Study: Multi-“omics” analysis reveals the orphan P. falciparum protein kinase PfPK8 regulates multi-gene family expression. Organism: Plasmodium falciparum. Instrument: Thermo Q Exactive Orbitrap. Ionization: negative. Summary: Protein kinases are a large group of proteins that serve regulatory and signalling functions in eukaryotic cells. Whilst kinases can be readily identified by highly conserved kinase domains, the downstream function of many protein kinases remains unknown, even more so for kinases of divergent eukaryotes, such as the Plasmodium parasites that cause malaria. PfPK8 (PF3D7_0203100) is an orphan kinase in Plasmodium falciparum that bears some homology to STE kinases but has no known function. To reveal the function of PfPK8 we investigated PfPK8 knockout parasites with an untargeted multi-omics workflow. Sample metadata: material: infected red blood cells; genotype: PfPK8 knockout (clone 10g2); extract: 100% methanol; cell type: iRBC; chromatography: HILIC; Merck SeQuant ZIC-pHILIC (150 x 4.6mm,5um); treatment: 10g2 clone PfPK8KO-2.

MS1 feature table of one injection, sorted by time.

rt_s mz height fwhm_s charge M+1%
1705 513.371 9.1e4 8 - -
1705 114.940 8.4e4 33 - -
1705 115.940 6.4e4 11 - -
1706 112.976 3.9e5 18 - -
1706 482.331 3.0e5 22 - -
1706 512.345 2.0e5 23 - -
1706 245.150 1.6e5 9 - -
1706 327.229 1.4e5 14 - -
1707 465.308 1.4e5 18 - -
1707 378.265 1.4e5 8 - -
1707 340.203 1.4e5 26 - -
1707 225.170 1.0e5 9 - -
1707 313.239 7.8e4 21 - -
1708 112.978 4.7e5 9 - -
1708 451.262 4.3e5 8 - -
1708 270.182 2.6e5 33 - -
1708 169.098 2.3e5 8 - -
1708 513.248 1.9e5 8 - -
1708 270.252 1.5e5 13 - -
1709 255.269 4.8e5 5 - -
1709 326.188 4.2e5 26 - -
1709 301.238 3.3e5 30 - -
1709 677.376 2.3e5 10 - -
1709 490.306 2.3e5 6 - -
1709 298.156 1.9e5 16 - -
1709 401.256 1.7e5 13 - -
1709 315.254 6.5e4 9 - -
1710 227.165 5.0e5 14 - -
1710 595.419 3.3e5 16 - -
1710 513.832 3.3e5 12 - -
1710 248.080 3.2e5 20 - -
1710 717.482 3.1e5 12 - -
1710 693.492 2.7e5 24 1 51
1710 213.078 2.0e5 6 - -
1710 241.181 1.9e5 24 - -
1710 789.548 1.8e5 31 - -
1710 325.213 8.0e4 16 - -
1710 431.251 6.8e4 17 - -
1711 269.212 4.6e5 19 1 12
1711 213.012 4.2e5 13 2 19
1711 903.666 2.9e5 24 1 63
1711 267.233 1.8e5 9 - -
1711 309.174 1.8e5 21 - -
1711 709.487 1.1e5 14 - -
1711 471.319 8.2e4 28 - -
1712 273.207 4.0e5 24 - -
1712 277.217 2.8e5 18 - -
1712 295.228 2.5e5 10 - -
1712 657.419 1.7e5 8 - -
1712 989.671 1.6e5 5 - -
1712 678.561 9.7e4 18 - -
1712 353.200 6.8e4 15 - -
1713 213.186 4.9e5 17 - -
1713 763.505 4.1e5 24 1 54
1713 112.979 3.7e5 5 - -
1713 91.022 3.4e5 37 - -
1713 112.995 3.3e5 13 - -
1713 468.327 2.5e5 8 - -
1713 142.124 2.2e5 21 - -
1713 225.186 2.1e5 5 - -
1713 596.422 1.9e5 9 - -
1713 677.619 1.8e5 13 - -
1713 755.494 1.7e5 10 - -
1713 112.833 8.3e4 16 - -
1713 340.224 7.6e4 15 - -
1713 145.051 6.2e4 7 - -
1714 965.666 4.5e5 23 1 67
1714 297.243 4.4e5 24 - -
1714 137.941 3.8e5 29 - -
1714 777.521 3.6e5 20 1 48
1714 481.333 1.7e5 12 - -
1714 718.485 1.4e5 14 - -
1714 717.535 7.1e4 7 - -
1715 370.254 2.7e5 21 - -
1715 715.468 2.1e5 19 - -
1715 229.171 1.9e5 14 - -
1715 285.271 1.7e5 9 - -
1715 227.157 1.6e5 12 - -
1715 762.482 1.5e5 25 - -
1715 274.210 6.9e4 10 - -
1715 625.417 6.5e4 13 - -
1715 451.831 2.0e5 5 - -
1715 313.164 1.9e5 11 - -
1715 440.333 1.8e5 29 - -
1715 482.831 1.6e5 7 - -
1715 473.282 1.5e5 17 - -
1715 261.137 6.0e4 13 - -
1716 713.474 3.7e5 41 - -
1716 299.259 3.0e5 18 - -
1716 198.186 2.0e5 9 - -
1716 266.151 1.9e5 16 - -
1716 250.145 1.8e5 16 - -
1716 198.059 1.7e5 11 - -
1716 225.136 1.2e5 6 - -
1716 315.254 4.8e4 9 - -
1717 255.197 3.0e5 9 - -
1717 451.396 3.0e5 13 - -
1717 203.869 2.7e5 22 - -
1717 212.835 2.1e5 5 - -
1717 496.307 2.1e5 4 - -
1717 170.155 1.7e5 10 - -
1717 462.247 1.4e5 18 - -
1717 455.324 1.3e5 5 - -
1717 114.933 8.2e4 8 - -
1718 125.900 3.4e5 16 - -
1718 214.833 2.5e5 11 - -
1718 205.867 2.2e5 21 - -
1718 529.324 1.3e5 14 - -
1718 483.319 1.1e5 37 - -
1718 223.798 1.0e5 7 - -
1719 451.246 1.4e5 9 - -
1719 256.167 1.3e5 9 - -
1719 98.967 1.0e5 6 - -
1719 223.145 1.0e5 19 - -
1720 112.994 3.6e5 13 - -
1722 700.482 1.7e5 28 - -
1722 474.314 1.4e5 16 - -
1723 185.155 8.1e4 6 - -
1723 420.226 8.0e4 12 - -
1723 114.933 6.2e4 8 - -
1724 761.479 3.1e5 29 - -
1724 112.998 1.3e5 10 - -
1724 264.160 7.9e4 13 - -
1724 225.170 5.5e4 13 - -
1724 112.970 5.3e4 11 - -
1725 699.479 3.7e5 45 - -
1725 777.454 1.5e5 27 1 37
1725 327.229 9.1e4 14 - -
1725 225.115 8.9e4 19 - -
1726 194.869 6.6e4 10 - -
1726 325.213 5.6e4 11 - -
1727 535.312 1.4e5 20 - -
1728 677.619 9.8e4 8 - -
1728 297.218 5.8e4 13 - -
1729 112.979 2.6e5 10 - -
1729 101.061 1.4e5 59 - -
1729 312.237 6.1e4 8 - -
1729 185.129 5.7e4 7 - -
1730 371.219 8.2e4 47 - -
1730 739.354 5.9e4 9 - -
1730 452.400 5.3e4 12 - -
1731 473.311 3.9e5 27 - -
1731 255.197 7.6e4 6 - -
1733 873.671 5.2e4 37 1 73
1733 783.462 5.1e4 12 - -
1733 551.286 4.7e4 13 - -
1734 112.994 3.1e5 4 - -
1735 96.970 1.8e5 37 - -
1735 227.130 6.4e4 31 - -
1735 746.562 5.4e4 43 - -
1737 163.113 9.4e4 21 - -
1737 149.097 5.2e4 15 - -
1738 163.051 1.6e5 25 - -
1743 103.015 8.3e4 67 - -
1743 221.801 5.1e4 19 - -
1744 229.109 3.3e5 23 1 14
1745 112.971 7.6e4 10 - -
1746 112.994 3.2e5 14 - -
1747 216.830 6.2e4 50 - -
1748 213.115 4.6e5 24 1 14
1751 120.046 6.3e4 28 - -
1751 205.832 4.9e4 30 - -
1754 132.868 5.5e4 44 - -
1754 134.865 5.2e4 24 - -
1756 112.977 3.1e5 12 - -
1757 112.996 1.8e5 13 - -
1764 112.979 1.9e5 4 - -
1765 112.994 3.1e5 4 - -
1765 93.034 1.3e5 16 - -
1768 111.020 2.5e5 14 - -
1772 112.994 3.2e5 5 - -
1772 112.979 1.7e5 10 - -
1779 150.002 8.2e4 19 - -
1780 112.994 2.5e5 4 - -
1783 112.977 2.3e5 8 - -
1788 1013.778 4.8e4 95 1 56
1795 112.999 6.9e4 14 - -
1798 112.977 2.6e5 16 - -
1798 227.177 5.2e4 36 - -
1803 112.978 1.8e5 19 - -
1812 112.979 1.6e5 6 - -
1813 112.993 2.7e5 7 - -
1813 96.970 1.4e5 42 - -
1813 227.225 5.2e4 27 - -
1816 149.018 6.8e4 18 - -
1821 112.994 2.5e5 7 - -
1821 255.261 4.9e4 22 - -
1821 255.197 4.9e4 29 - -
1828 112.977 2.3e5 10 - -
1834 112.971 6.6e4 10 - -
1835 112.996 1.6e5 5 - -
1839 112.977 2.3e5 9 - -
1843 112.994 2.3e5 14 - -
1845 112.973 5.0e4 5 - -
1847 227.178 5.1e4 12 - -
1850 112.971 5.2e4 5 - -
1854 112.994 2.9e5 11 - -
1859 112.972 6.9e4 18 - -
1860 96.970 1.3e5 32 - -
1865 112.994 2.2e5 10 - -
1871 255.197 4.8e4 24 - -
1873 112.994 2.9e5 5 - -
1873 227.225 6.4e4 37 - -
1881 112.999 7.7e4 11 - -
1882 223.798 5.4e4 5 - -
1883 134.865 5.1e4 6 - -
1887 112.977 2.7e5 16 - -
1902 112.979 1.7e5 22 - -
1902 112.973 8.5e4 9 - -
